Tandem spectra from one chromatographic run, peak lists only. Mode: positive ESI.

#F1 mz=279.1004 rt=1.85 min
103.038	5
118.085	29
119.089	4
120.027	6
162.114	100
163.113	6
187.054	4
202.063	29

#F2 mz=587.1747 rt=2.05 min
85.025	4
127.040	4
161.030	4
173.033	5
182.038	14
183.003	4
191.042	10
200.050	10
201.014	5
213.013	4
224.044	4
254.055	4
263.063	15
272.071	13
273.039	4
325.125	4
344.094	10
587.173	100

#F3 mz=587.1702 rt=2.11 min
85.029	3
127.042	6
152.032	2
153.035	3
155.034	3
161.027	4
182.036	15
191.040	10
200.048	7
201.009	4
219.021	3
254.056	6
261.028	3
263.065	14
272.070	13
344.086	7
425.113	4
587.172	100

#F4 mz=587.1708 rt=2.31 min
85.027	5
127.037	3
128.025	3
140.024	4
145.050	3
153.038	3
161.036	5
182.035	16
191.042	8
200.054	9
224.040	3
254.060	3
261.040	5
263.062	11
272.075	12
273.037	4
344.094	12
587.174	100

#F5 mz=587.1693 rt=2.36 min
85.027	6
127.041	4
145.047	5
161.028	4
170.044	4
173.034	4
182.039	5
191.043	10
200.047	5
203.030	4
219.025	4
254.056	8
261.032	3
263.069	17
272.073	10
344.094	8
363.073	4
587.172	100

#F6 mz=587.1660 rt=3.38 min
145.040	3
167.024	3
182.037	12
191.043	10
200.048	4
237.033	3
254.060	3
261.025	4
263.065	13
264.055	2
272.071	12
273.056	2
325.116	3
344.087	5
345.068	2
363.054	2
423.088	2
587.169	100

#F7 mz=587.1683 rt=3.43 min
85.026	3
127.039	2
145.055	3
153.028	3
182.039	21
189.011	2
191.040	9
200.049	7
201.008	3
219.016	2
231.024	2
254.057	5
263.061	18
272.072	7
285.040	2
297.032	3
344.087	6
587.171	100

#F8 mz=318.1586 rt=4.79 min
107.046	4
132.046	8
134.061	13
161.062	5
189.071	12
213.107	5
217.061	5
218.071	5
259.110	23
301.141	5
318.159	100

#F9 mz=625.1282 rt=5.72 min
139.038	26
140.041	4
163.039	6
607.118	16
609.142	5
622.027	100
623.038	21

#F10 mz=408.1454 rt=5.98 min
127.032	4
136.045	4
138.063	3
144.038	5
153.043	7
166.048	10
175.052	8
194.084	3
195.085	4
204.069	3
217.073	79
232.075	9
235.082	21
241.079	9
269.052	3
320.112	100
321.113	5
408.145	19

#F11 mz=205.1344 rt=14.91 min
178.124	11
205.132	100

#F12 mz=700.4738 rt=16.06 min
86.094	8
115.084	16
120.074	9
185.162	11
199.180	9
227.174	13
228.168	4
262.158	7
375.245	6
700.474	100

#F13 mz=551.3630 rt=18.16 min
265.263	5
339.292	7
357.303	17
551.356	100

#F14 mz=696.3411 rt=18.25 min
147.119	8
239.044	3
337.023	14
393.088	14
525.178	6
526.183	2
581.241	20
582.249	6
637.307	100
638.309	30
639.308	7
696.344	24

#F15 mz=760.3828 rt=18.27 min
123.094	11
124.087	100
125.075	23
126.067	26
756.448	4
757.486	5
760.376	22

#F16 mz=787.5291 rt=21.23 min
123.094	26
124.087	27
125.082	100
126.074	19
551.324	5
663.468	18
664.463	6
787.535	21

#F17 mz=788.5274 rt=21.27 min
123.093	19
124.093	21
125.081	100
126.075	5
495.256	5
663.456	12
664.444	7
786.539	10
788.526	7

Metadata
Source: Penicillium sp.
Sample: medium: tea-based medium; treatment: EGCG bioconversion by fungus
Dataset: 15 fungal isolates bioconversion EGCG
MassIVE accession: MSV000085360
